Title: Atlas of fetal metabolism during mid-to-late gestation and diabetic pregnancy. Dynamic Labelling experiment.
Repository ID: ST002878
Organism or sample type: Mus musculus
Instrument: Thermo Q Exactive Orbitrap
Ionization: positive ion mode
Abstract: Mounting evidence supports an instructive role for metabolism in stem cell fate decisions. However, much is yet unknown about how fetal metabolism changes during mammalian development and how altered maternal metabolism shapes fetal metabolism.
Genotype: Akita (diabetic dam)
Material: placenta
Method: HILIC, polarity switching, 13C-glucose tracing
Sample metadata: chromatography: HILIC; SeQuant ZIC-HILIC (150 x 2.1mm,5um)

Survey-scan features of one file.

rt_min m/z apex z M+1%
6.87 428.035 4.1e4 - -
6.87 272.075 4.0e4 - -
6.87 212.084 3.9e4 - -
6.87 92.062 3.6e4 - -
6.87 401.213 2.5e4 - -
6.87 219.133 2.4e4 - -
6.87 121.028 2.3e4 - -
6.87 119.083 2.3e4 - -
6.87 252.143 2.2e4 - -
6.87 112.039 2.1e4 - -
6.87 461.136 1.9e4 - -
6.87 225.046 1.5e4 - -
6.87 469.068 1.2e4 - -
6.87 162.076 1.0e4 - -
6.87 141.091 8.9e3 - -
6.92 346.045 7.5e4 - -
6.92 209.068 7.0e4 - -
6.92 92.017 5.3e4 - -
6.92 151.047 5.3e4 - -
6.92 158.117 5.0e4 - -
6.92 190.070 4.5e4 - -
6.92 191.040 2.8e4 - -
6.92 213.094 2.6e4 - -
6.92 352.071 2.3e4 - -
6.92 146.165 2.3e4 - -
6.92 166.086 1.7e4 - -
6.92 203.052 1.6e4 - -
6.92 168.068 1.5e4 - -
6.92 235.080 1.4e4 - -
6.92 353.205 1.4e4 - -
6.92 123.080 1.4e4 - -
6.92 126.091 1.0e4 - -
6.92 151.096 9.9e3 - -
6.92 170.117 9.3e3 - -
6.92 74.097 8.6e3 - -
6.97 130.045 5.5e4 - -
6.97 199.180 2.0e4 - -
6.97 89.060 1.2e4 - -
7.02 86.051 4.2e4 - -
7.02 231.144 3.3e4 - -
